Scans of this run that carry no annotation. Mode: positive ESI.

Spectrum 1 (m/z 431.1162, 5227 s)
209.0025 [1031]
210.9471 [448]
237.1031 [4929]
307.1672 [591]
311.3611 [1194]
318.9171 [4160]
320.9393 [10000]
343.0829 [1198]
361.4323 [328]
371.1799 [679]
373.1400 [399]
375.3774 [602]
395.2090 [617]
412.7512 [818]
413.3978 [1957]
414.2296 [1279]

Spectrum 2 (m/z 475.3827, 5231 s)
123.1525 [2269]
141.1087 [7804]
166.9766 [3514]
169.0369 [4529]
271.0515 [2172]
289.1809 [10000]
303.1729 [8463]
317.1771 [9139]
321.3842 [2249]
327.2855 [2405]
335.2650 [4489]
399.2879 [2878]
415.4163 [7305]
416.2728 [1945]
417.1643 [2524]
418.1141 [2631]
419.2902 [8065]
423.5074 [1951]
431.3123 [2329]
458.3688 [4091]
458.9926 [2854]
466.5519 [2212]

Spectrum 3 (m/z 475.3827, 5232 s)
137.0423 [1235]
149.0568 [1589]
169.1717 [7126]
238.1463 [2315]
289.1541 [7808]
301.1588 [1593]
303.2456 [9570]
307.1624 [4017]
317.1459 [5646]
321.3136 [4152]
343.2053 [1325]
345.3077 [2096]
363.3786 [1009]
415.3141 [2657]
419.3069 [5033]
431.2598 [1423]
447.4249 [1188]
448.3650 [1188]
457.3006 [10000]
458.3778 [6146]
459.4237 [1107]
466.9547 [2055]

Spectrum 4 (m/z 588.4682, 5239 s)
142.1607 [6458]
368.1412 [1042]
370.2837 [1558]
399.3205 [1051]
409.3048 [1477]
415.0087 [1429]
431.4604 [1602]
493.5478 [1389]
498.2839 [1808]
509.9870 [2195]
527.4869 [1069]
528.4139 [2857]
530.3975 [2847]
531.5869 [1662]
532.6134 [1321]
544.2749 [1217]
553.3980 [1610]
556.3400 [1261]
560.4216 [1703]
561.2634 [1103]
570.4323 [10000]
571.4890 [8046]

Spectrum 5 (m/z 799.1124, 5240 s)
429.2561 [5023]
437.2401 [3139]
471.4956 [3868]
524.4482 [3774]
525.5422 [5144]
533.2926 [3110]
538.8281 [3878]
540.4733 [4048]
543.3907 [3152]
545.5333 [4452]
547.6406 [6421]
552.6459 [3333]
553.6002 [4890]
571.5515 [2931]
587.7899 [2993]
604.9778 [4902]
685.6558 [3819]
738.7096 [5699]
741.7626 [2954]
781.0704 [10000]
781.8114 [6073]
782.6039 [2940]

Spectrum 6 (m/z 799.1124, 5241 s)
309.2652 [1668]
507.3468 [2786]
524.4631 [3101]
525.5674 [7176]
527.5995 [1540]
537.3837 [2472]
538.8515 [1701]
539.6307 [3709]
543.5216 [3469]
545.5455 [4035]
547.4856 [6953]
551.4006 [1560]
553.5055 [3630]
571.6664 [3848]
683.5444 [1553]
705.5077 [1834]
738.0237 [3721]
738.8511 [1517]
765.8237 [2088]
766.7159 [2241]
780.8391 [10000]
781.7252 [7868]

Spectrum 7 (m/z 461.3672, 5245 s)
85.1047 [3147]
99.0740 [4238]
113.0717 [435]
141.1145 [6641]
149.0738 [981]
155.0541 [5791]
288.2644 [701]
289.1044 [10000]
303.0854 [8364]
307.1166 [4021]
321.2325 [3196]
401.2679 [387]
443.4276 [1500]

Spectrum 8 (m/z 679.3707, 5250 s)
143.0185 [491]
251.1282 [825]
373.2125 [790]
409.3697 [552]
411.3935 [482]
423.1956 [997]
424.3128 [825]
429.3417 [476]
455.4598 [579]
493.3181 [586]
515.4926 [556]
536.5193 [562]
538.6091 [500]
549.4173 [489]
551.4553 [534]
574.6946 [1119]
605.6409 [726]
608.4872 [529]
623.4174 [928]
637.4006 [601]
661.5770 [4247]
662.5899 [10000]

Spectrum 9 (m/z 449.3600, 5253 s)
86.0921 [1315]
99.1343 [2152]
141.0436 [8818]
142.0731 [5786]
143.1033 [1201]
148.9660 [773]
150.0578 [395]
166.9834 [357]
289.1353 [3362]
290.1310 [10000]
291.1623 [8120]
307.3576 [683]
308.2206 [3030]
309.1656 [4128]
335.2481 [464]
337.3455 [446]
379.4020 [437]
389.3314 [878]
399.4143 [326]
413.3101 [400]
431.5134 [3408]
433.3553 [327]

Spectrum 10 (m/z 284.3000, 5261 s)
127.1260 [406]
130.0482 [336]
142.1659 [450]
158.1637 [3096]
170.1732 [646]
184.0083 [372]
223.1418 [562]
224.1892 [527]
242.0292 [415]
256.2933 [3223]
266.2689 [3052]
267.2461 [10000]

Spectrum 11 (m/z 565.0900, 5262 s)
239.1922 [813]
253.3033 [508]
255.2262 [743]
271.1308 [1384]
281.2639 [1886]
282.2124 [668]
299.2946 [621]
309.3144 [3108]
327.4077 [722]
335.1856 [1921]
371.0385 [8306]
425.2520 [660]
452.4868 [495]
453.2077 [572]
477.2689 [592]
487.2549 [522]
505.4763 [1123]
509.2243 [10000]
533.4322 [521]
546.6633 [1063]
547.5558 [4131]
548.5100 [997]

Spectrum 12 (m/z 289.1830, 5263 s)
98.9849 [1262]
106.0869 [988]
116.9100 [1851]
121.0296 [962]
125.0015 [542]
132.9046 [909]
144.9418 [1057]
154.1666 [343]
160.9780 [689]
162.9757 [640]
172.9731 [10000]
173.9748 [729]
174.9161 [8745]
174.9738 [395]
190.9840 [529]
224.1319 [485]
224.9659 [614]
229.0365 [1654]
243.2087 [407]
271.2386 [539]

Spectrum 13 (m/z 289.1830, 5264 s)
88.1132 [684]
97.1175 [952]
107.1134 [1611]
109.0990 [630]
135.0536 [733]
137.1149 [911]
143.0983 [751]
147.1193 [710]
151.0490 [1176]
189.2365 [1488]
229.0382 [6880]
230.0789 [2544]
233.0382 [586]
243.1193 [1277]
245.9544 [726]
247.2421 [977]
253.1420 [2043]
253.8174 [1015]
270.3213 [1278]
271.1599 [10000]
272.1198 [3584]
287.1631 [748]

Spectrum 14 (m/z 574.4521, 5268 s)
128.0932 [10000]
195.1357 [1062]
233.2726 [1357]
292.6967 [2256]
307.2270 [1522]
434.1419 [3480]
446.4605 [1185]
447.3449 [3896]
453.4233 [1569]
486.4660 [1894]
496.5043 [1113]
513.7499 [2390]
514.4558 [6986]
515.4487 [2202]
517.2665 [1425]
528.3604 [1976]
530.5779 [1378]
539.2272 [2279]
542.7493 [1699]
544.5801 [1360]
556.3647 [3013]
557.4683 [9181]

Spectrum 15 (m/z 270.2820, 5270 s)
158.0728 [10000]
210.1556 [626]
238.2710 [464]
252.1552 [3318]
253.1694 [771]

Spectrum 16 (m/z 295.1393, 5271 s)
99.1081 [352]
137.0067 [327]
155.0852 [438]
171.1573 [353]
179.1346 [444]
183.0153 [403]
203.1320 [309]
205.2178 [366]
207.1203 [869]
221.1477 [527]
235.1887 [1471]
237.1121 [2412]
241.1399 [392]
249.2518 [1310]
251.0671 [483]
252.2188 [624]
253.2223 [1126]
259.2593 [854]
263.2029 [1483]
277.2490 [10000]
278.1425 [546]

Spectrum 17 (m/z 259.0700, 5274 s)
69.0675 [1103]
117.1065 [841]
122.0734 [1287]
133.0586 [1339]
146.0976 [1963]
147.0983 [1781]
152.9370 [874]
156.8957 [1530]
163.1204 [892]
175.1436 [5859]
177.1171 [1278]
187.9986 [975]
198.7862 [1743]
203.1173 [762]
206.1062 [1127]
213.0860 [1301]
215.1331 [1537]
217.0573 [10000]
224.9687 [906]
227.1373 [6973]
241.0997 [8818]
241.9290 [1274]

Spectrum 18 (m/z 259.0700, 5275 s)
109.0896 [622]
129.0413 [834]
145.1077 [514]
147.1940 [2896]
151.1575 [704]
157.1003 [3423]
161.0890 [1844]
171.1477 [774]
175.1162 [3765]
175.9764 [1152]
177.1224 [610]
188.1132 [967]
192.1040 [915]
201.1336 [1200]
203.1325 [1271]
213.2265 [1675]
216.2225 [1351]
217.0976 [4775]
217.9053 [446]
227.1653 [9746]
231.2498 [1772]
241.2624 [10000]

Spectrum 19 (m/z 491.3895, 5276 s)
191.1957 [765]
195.0249 [1078]
255.1410 [697]
287.0400 [552]
293.2229 [578]
295.2640 [727]
349.2402 [894]
403.2484 [712]
427.2590 [757]
431.2810 [1534]
433.1181 [769]
445.4172 [563]
446.4378 [903]
447.2321 [928]
448.2946 [896]
449.3871 [1493]
450.0648 [1587]
453.0214 [2695]
454.3445 [1256]
455.2141 [2338]
473.3586 [10000]
474.3695 [2585]

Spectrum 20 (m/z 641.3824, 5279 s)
191.0600 [898]
194.9925 [10000]
217.1778 [1172]
283.3491 [2821]
309.3571 [893]
313.3162 [1114]
363.2116 [1500]
387.0718 [1323]
419.3237 [1328]
455.4920 [1164]
517.8027 [981]
521.1574 [1016]
523.0573 [934]
560.0533 [1022]
581.4827 [3243]
583.5535 [2301]
585.3353 [1832]
599.2924 [1303]
606.6057 [1329]
622.4556 [1449]
623.6446 [8370]
624.5714 [4547]

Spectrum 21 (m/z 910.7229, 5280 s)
191.0763 [1818]
293.3657 [2472]
352.1977 [4735]
465.3703 [2666]
591.6384 [5559]
608.6127 [5499]
609.6208 [8415]
623.5361 [6410]
637.5204 [8526]
796.8881 [2767]
798.6318 [2932]
817.8202 [5582]
830.4600 [6624]
836.4611 [2227]
848.8198 [4041]
850.7903 [2403]
851.5361 [3673]
852.7108 [2593]
883.0175 [4319]
892.9823 [10000]

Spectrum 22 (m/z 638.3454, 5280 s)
283.2661 [560]
311.2977 [546]
337.0245 [465]
393.0899 [948]
394.0920 [696]
470.1260 [362]
525.1830 [1046]
526.1889 [3093]
581.2498 [1033]
582.2509 [10000]

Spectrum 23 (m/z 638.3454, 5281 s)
581.3000 [1526]
582.2595 [10000]
583.2170 [518]
619.6882 [311]
620.4997 [644]
621.3245 [2014]

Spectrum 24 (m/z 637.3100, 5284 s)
393.0902 [501]
525.1848 [1882]
581.2483 [10000]
637.3101 [3413]

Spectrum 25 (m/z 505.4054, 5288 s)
209.1641 [2594]
216.7572 [853]
225.1512 [1028]
227.2510 [956]
243.0126 [1053]
253.1973 [1046]
255.3205 [1512]
263.2294 [1059]
271.2083 [827]
392.0928 [1007]
421.2515 [1299]
441.4300 [1320]
445.4663 [3489]
446.4843 [2296]
447.4243 [2087]
461.3990 [1198]
462.2617 [1915]
463.9983 [1700]
478.4767 [1488]
487.3835 [6056]
488.3263 [10000]
497.0222 [3138]

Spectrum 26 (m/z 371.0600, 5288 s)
116.9691 [1349]
159.0165 [307]
195.0380 [10000]
268.9525 [758]
310.9997 [1018]
329.0103 [1371]
353.0471 [445]
371.0577 [714]

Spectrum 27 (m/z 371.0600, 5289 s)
129.0099 [917]
147.0871 [587]
194.9854 [2117]
241.0507 [640]
259.1126 [2705]
268.8759 [504]
294.9340 [1082]
310.9425 [826]
328.9893 [10000]
353.0793 [1974]
355.0505 [2279]

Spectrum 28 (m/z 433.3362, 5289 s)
98.9851 [4871]
147.1190 [556]
149.0247 [10000]
245.0003 [452]

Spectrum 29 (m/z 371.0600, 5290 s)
128.9916 [1238]
146.9959 [1010]
195.0038 [2102]
241.1293 [1022]
259.1487 [3313]
295.0095 [1133]
311.0110 [1013]
328.9792 [10000]
352.9743 [1832]
355.0593 [3489]

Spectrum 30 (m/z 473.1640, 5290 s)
116.9691 [2411]
125.0973 [626]
187.2344 [561]
195.0377 [10000]
237.0852 [4175]
316.0381 [558]
442.8149 [518]

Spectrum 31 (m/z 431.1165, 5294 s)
125.1311 [354]
208.9831 [1738]
210.9661 [637]
236.9716 [6274]
273.0669 [364]
311.3218 [559]
312.2652 [456]
318.8888 [5850]
319.9359 [627]
320.8789 [10000]
322.0186 [533]
343.1008 [1844]
371.0452 [618]
374.2171 [344]
375.1258 [746]
387.4640 [445]
413.1685 [3137]
414.2652 [883]

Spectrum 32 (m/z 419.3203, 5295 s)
99.0936 [572]
113.1235 [1377]
127.1261 [7236]
141.0248 [2244]
148.9651 [4377]
167.0244 [966]
175.0662 [467]
195.1001 [419]
205.1936 [614]
252.1237 [388]
260.9705 [1160]
275.1334 [10000]
279.2444 [407]
287.8415 [393]
289.1206 [2661]
293.2202 [2642]
337.2379 [497]
383.3788 [1344]
384.2595 [410]
401.2298 [2678]
402.2595 [439]
402.8722 [522]

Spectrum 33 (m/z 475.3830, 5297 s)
141.1642 [6566]
148.9724 [1814]
155.1731 [978]
169.1446 [3559]
223.2228 [993]
238.9109 [1421]
289.1356 [5384]
303.2159 [5135]
307.2220 [1885]
317.2558 [3415]
321.2786 [1817]
335.2501 [1975]
363.2899 [1145]
371.1797 [973]
391.0956 [1203]
405.4412 [1245]
415.4568 [1022]
419.2748 [1337]
431.1120 [2102]
457.2795 [10000]
458.2377 [2104]
459.1732 [2342]

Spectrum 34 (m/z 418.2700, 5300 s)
109.1154 [2429]
137.9808 [2195]
165.1339 [5861]
166.0704 [5377]
182.1059 [4657]
222.2012 [1638]
237.0631 [2992]
251.1563 [3506]
279.2476 [1955]
286.2501 [1772]
305.0970 [3588]
311.0821 [4207]
323.3296 [2269]
328.9159 [1654]
344.2252 [2224]
358.3619 [8689]
359.1963 [4364]
362.0975 [5282]
374.2200 [4295]
400.3663 [7344]
401.4405 [10000]
402.1486 [2340]

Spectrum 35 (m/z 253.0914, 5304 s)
123.1266 [382]
151.0480 [1353]
156.1100 [325]
165.1194 [565]
167.1209 [332]
169.0325 [717]
175.0934 [799]
177.1075 [1100]
189.1412 [489]
192.9594 [10000]
193.9533 [484]
195.0487 [4451]
197.1542 [1565]
207.2181 [1267]
210.1070 [327]
211.0147 [9561]
217.2451 [1257]
221.2039 [1266]
225.0442 [649]
235.2399 [7617]

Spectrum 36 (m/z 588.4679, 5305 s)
142.0683 [4278]
197.1172 [1219]
283.2174 [1974]
308.3133 [1104]
420.3752 [1432]
441.4147 [1723]
443.3246 [2398]
448.1624 [1379]
461.3758 [1299]
483.0251 [1009]
500.5920 [1053]
503.0378 [963]
512.8879 [1099]
518.4330 [1447]
528.8436 [1644]
530.4053 [1326]
531.2546 [1708]
545.5438 [1368]
553.2090 [1113]
560.6818 [1266]
570.4741 [7571]
571.4581 [10000]

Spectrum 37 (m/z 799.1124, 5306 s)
253.2545 [1825]
411.0317 [1762]
429.1323 [2219]
521.5475 [2373]
524.4380 [1905]
525.6984 [10000]
539.5658 [2994]
544.5331 [2813]
552.7333 [2410]
587.1906 [1783]
590.2683 [1629]
681.3176 [1788]
723.6036 [2380]
725.3870 [1794]
729.2458 [2276]
738.5681 [2719]
739.6586 [5660]
755.6765 [2797]
763.9260 [3208]
780.6664 [7244]
781.7694 [8593]
783.0054 [1882]

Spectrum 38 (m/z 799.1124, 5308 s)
428.2431 [1338]
429.0804 [1887]
516.2825 [1305]
523.4882 [3599]
524.7692 [2325]
525.8317 [3333]
531.4220 [3757]
543.5355 [3008]
545.5338 [1833]
547.2549 [2070]
552.6221 [1401]
561.4150 [1448]
603.2672 [2008]
614.8790 [1220]
736.8182 [1215]
739.5996 [2013]
740.5695 [1495]
765.1917 [4001]
770.3610 [1741]
780.5869 [3643]
781.6721 [10000]
782.6671 [1752]

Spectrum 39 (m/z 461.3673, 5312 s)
83.1134 [495]
85.0605 [3921]
97.1155 [330]
99.1314 [4546]
141.0654 [6812]
149.0438 [1576]
155.0899 [5854]
289.0377 [10000]
303.1110 [7725]
307.1193 [4910]
321.2758 [3354]
401.2150 [396]
425.1436 [498]
443.3384 [1498]
444.2744 [389]
461.3735 [1038]

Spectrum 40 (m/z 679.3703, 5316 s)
261.2544 [1259]
309.1685 [1110]
351.3543 [688]
367.3661 [598]
408.3972 [1670]
413.3392 [1367]
451.2353 [609]
463.0543 [1193]
477.3425 [656]
485.3507 [1230]
489.3819 [574]
491.2629 [1113]
507.5107 [953]
530.5212 [637]
535.3354 [569]
536.0535 [588]
548.9373 [627]
563.5035 [1057]
621.2918 [1100]
661.5450 [10000]
662.5616 [5620]
673.0967 [663]

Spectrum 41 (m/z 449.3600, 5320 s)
85.0862 [4709]
86.1111 [2007]
101.0830 [419]
141.1095 [9971]
142.0867 [8330]
149.1611 [809]
150.0606 [750]
239.1362 [693]
289.1288 [3987]
290.1478 [9883]
291.1461 [10000]
291.8992 [486]
307.2128 [1125]
308.2064 [4534]
309.1403 [4055]
346.9537 [536]
389.2922 [442]
404.9330 [449]
413.4837 [544]
430.7772 [1100]
431.4332 [1809]
432.4146 [829]

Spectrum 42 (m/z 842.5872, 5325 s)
393.1140 [3128]
503.2386 [1350]
519.2480 [1480]
555.7303 [2423]
565.8809 [1550]
571.7515 [3182]
583.4277 [1637]
587.1249 [2318]
599.4469 [1704]
613.5286 [1825]
703.8719 [1550]
712.4915 [2056]
760.6178 [1713]
765.4794 [1693]
782.1348 [1650]
784.7452 [4063]
797.0844 [1976]
798.3918 [1448]
823.9966 [4455]
824.9016 [10000]
825.6333 [2862]
833.8109 [2086]

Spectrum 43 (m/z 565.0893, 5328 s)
241.2242 [431]
243.1319 [461]
253.2437 [473]
271.2076 [586]
279.1196 [333]
281.2594 [673]
309.2895 [1248]
315.2795 [306]
335.2384 [620]
371.0391 [10000]
425.2880 [422]
452.4467 [342]
505.2990 [363]
509.1652 [6426]
529.4646 [345]
546.7262 [847]
547.7410 [2881]
548.5613 [938]

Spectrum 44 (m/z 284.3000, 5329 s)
109.1308 [435]
124.1076 [341]
142.1229 [455]
143.1771 [409]
158.0886 [4126]
170.1645 [350]
178.2139 [399]
185.1281 [465]
192.1500 [301]
196.2073 [331]
214.2416 [377]
223.2261 [435]
224.1670 [947]
249.2777 [4568]
256.2569 [4448]
266.1841 [2881]
267.2495 [10000]

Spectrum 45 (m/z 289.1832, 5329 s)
91.0652 [373]
98.9852 [699]
106.0873 [1290]
116.9105 [1403]
121.0296 [1169]
125.0016 [993]
144.9421 [1509]
155.8181 [445]
162.9751 [1443]
172.9733 [10000]
173.9720 [663]
174.9163 [8639]
174.9734 [843]
190.9835 [1620]
213.8798 [411]
224.9668 [873]
225.8682 [463]
228.2072 [487]
229.0363 [2222]
266.7876 [456]

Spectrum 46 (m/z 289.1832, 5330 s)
106.0954 [924]
107.1098 [1057]
133.1707 [424]
159.1806 [558]
163.1272 [499]
179.2188 [771]
183.0912 [449]
197.1987 [848]
199.9751 [1626]
203.1319 [868]
207.2083 [1914]
215.1934 [505]
227.1473 [1630]
229.0608 [10000]
230.1135 [2847]
233.1555 [871]
241.0980 [952]
247.0919 [2236]
248.0476 [1292]
261.1590 [1246]
271.2108 [8501]
272.1627 [3418]

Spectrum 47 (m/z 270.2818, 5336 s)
158.1006 [10000]
171.1622 [393]
210.1360 [453]
212.1988 [354]
234.2458 [693]
252.2417 [2681]
253.1814 [742]

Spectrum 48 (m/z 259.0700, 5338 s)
125.1397 [1055]
135.1806 [611]
147.1487 [1390]
151.1221 [946]
156.9153 [1359]
161.0738 [1976]
163.1295 [574]
167.1450 [740]
170.9669 [823]
179.1113 [1207]
181.0920 [646]
182.7983 [1075]
193.1098 [742]
199.1973 [3032]
203.0686 [1316]
215.1441 [2681]
217.0990 [4194]
218.1014 [798]
225.7904 [1136]
227.1091 [4158]
241.2129 [10000]
242.0287 [1614]

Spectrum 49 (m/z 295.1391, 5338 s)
109.1024 [2524]
116.9689 [5228]
122.9111 [2045]
159.0159 [1425]
178.9749 [10000]
180.9177 [6996]
185.9669 [1015]
195.0322 [1364]
207.1007 [1232]
210.8764 [1060]
225.0429 [1262]
235.0378 [1298]
277.2101 [2232]
278.2297 [1066]
280.8666 [1132]

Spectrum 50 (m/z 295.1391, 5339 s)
158.9944 [392]
165.0887 [448]
181.2207 [508]
183.1396 [1421]
185.1216 [817]
193.1663 [807]
207.2247 [1542]
222.0780 [519]
226.2669 [366]
235.0013 [1522]
235.9822 [1368]
237.1232 [2114]
239.2220 [896]
241.1648 [418]
249.2510 [959]
253.1565 [941]
254.0892 [374]
259.2305 [1278]
263.2952 [1407]
267.1496 [972]
277.1871 [10000]
278.1528 [1279]

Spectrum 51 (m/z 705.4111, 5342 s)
93.9230 [417]
156.0673 [394]
158.2051 [505]
186.9861 [478]
204.0108 [563]
218.2220 [473]
242.2614 [561]
259.0673 [10000]
259.1359 [530]
307.7553 [551]
391.3109 [491]
426.1278 [452]
469.3339 [1769]
496.2756 [466]
579.3645 [689]

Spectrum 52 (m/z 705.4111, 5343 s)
259.0112 [6230]
469.3445 [10000]
579.4680 [916]
645.6358 [344]
661.9979 [305]
687.6829 [1077]

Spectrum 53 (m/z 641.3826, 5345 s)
195.0137 [5388]
233.1047 [1023]
267.3370 [1251]
269.0765 [853]
283.1872 [3820]
499.6915 [839]
501.1589 [1381]
511.2160 [1970]
537.2310 [2004]
556.8551 [887]
570.8376 [1175]
578.4041 [1603]
581.3851 [1485]
582.8134 [935]
583.6508 [1045]
585.6606 [768]
597.4301 [1239]
602.6266 [1047]
622.0489 [758]
622.6794 [941]
623.7437 [8224]
624.5317 [10000]

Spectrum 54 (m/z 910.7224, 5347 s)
199.1420 [2525]
317.2850 [2825]
363.2095 [3353]
379.1525 [2041]
417.3428 [4883]
514.2547 [3612]
539.3151 [4378]
569.8580 [4261]
573.6028 [3904]
609.5889 [9594]
645.5500 [5350]
651.7629 [1699]
665.7322 [2593]
734.6304 [5548]
778.2445 [2400]
780.4354 [3005]
834.8414 [5563]
852.7361 [10000]
865.7046 [4376]
882.7042 [4982]
892.8644 [8665]
894.0491 [2132]

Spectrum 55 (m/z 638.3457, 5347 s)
283.2681 [434]
311.2941 [554]
337.0249 [512]
393.0900 [1268]
394.0960 [1256]
525.1858 [1016]
526.1867 [2517]
581.2509 [1466]
582.2509 [10000]

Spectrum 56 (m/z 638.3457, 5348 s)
581.2435 [1600]
582.2680 [10000]
583.2885 [369]
620.3676 [684]
621.3930 [2081]

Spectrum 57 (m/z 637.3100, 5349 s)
147.1181 [344]
337.0264 [1125]
393.0893 [2546]
469.1222 [458]
525.1843 [4622]
581.2480 [10000]
637.3054 [982]

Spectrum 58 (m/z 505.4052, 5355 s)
175.0919 [903]
203.1612 [993]
225.1660 [973]
235.1604 [1271]
281.1948 [973]
283.1382 [1597]
291.2337 [1095]
367.1883 [1090]
405.4176 [970]
417.2546 [1783]
421.2447 [1362]
446.1323 [1480]
447.0889 [1133]
448.0100 [1633]
449.2777 [1482]
455.4506 [1081]
456.4871 [1086]
478.3461 [968]
487.3840 [10000]
488.3463 [9399]
489.3044 [1802]
497.3900 [1867]

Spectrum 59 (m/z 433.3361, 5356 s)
85.0843 [3896]
127.0409 [5498]
141.0529 [7222]
149.0216 [1965]
210.9519 [327]
239.0409 [316]
275.0526 [9312]
289.0994 [10000]
293.2306 [3638]
307.2505 [2292]
320.9594 [2194]
323.0076 [1030]
377.1195 [515]
415.3871 [854]
416.2459 [1048]

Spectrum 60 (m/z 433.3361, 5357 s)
99.0425 [1859]
127.1381 [6328]
141.0284 [6382]
149.0472 [2837]
210.9887 [305]
275.1815 [8350]
289.1608 [10000]
293.1104 [3374]
307.1554 [2527]
319.0573 [310]
320.8934 [2195]
322.9118 [1864]
373.1837 [530]
375.3643 [424]
377.1383 [452]
415.2717 [1837]
416.2267 [1687]

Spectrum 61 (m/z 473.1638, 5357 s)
97.1021 [732]
99.9901 [507]
109.9388 [515]
114.0759 [558]
115.1391 [496]
116.9692 [2152]
131.1526 [490]
195.0378 [10000]
230.0863 [505]
237.0853 [4038]
296.7156 [525]
428.4842 [523]
441.2241 [474]

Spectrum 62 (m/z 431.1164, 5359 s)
98.9852 [10000]
195.0389 [436]
208.9552 [2372]
210.9526 [1014]
311.2982 [684]
316.9287 [1320]
361.0302 [682]
413.0804 [883]

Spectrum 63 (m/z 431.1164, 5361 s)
125.1371 [311]
209.0385 [1504]
210.9290 [674]
223.0937 [302]
237.0721 [10000]
273.1768 [613]
297.1811 [522]
319.0158 [3062]
320.0385 [645]
320.9777 [7778]
321.7926 [1024]
343.0750 [1187]
371.1915 [1213]
373.2300 [443]
375.2148 [1129]
385.8999 [674]
387.2498 [313]
412.3791 [1113]
413.2229 [5132]
414.2982 [1459]

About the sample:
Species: Mus musculus
Acquired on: LTQ Orbitrap Velos
Study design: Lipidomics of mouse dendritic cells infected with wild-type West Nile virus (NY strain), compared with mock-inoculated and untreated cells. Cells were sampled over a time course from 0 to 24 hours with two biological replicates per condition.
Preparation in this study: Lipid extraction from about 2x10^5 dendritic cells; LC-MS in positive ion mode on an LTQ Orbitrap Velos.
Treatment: West Nile virus wild type (WNV-NY)
Time: 4 h
Method: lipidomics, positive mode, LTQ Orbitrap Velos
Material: dendritic cells
Study: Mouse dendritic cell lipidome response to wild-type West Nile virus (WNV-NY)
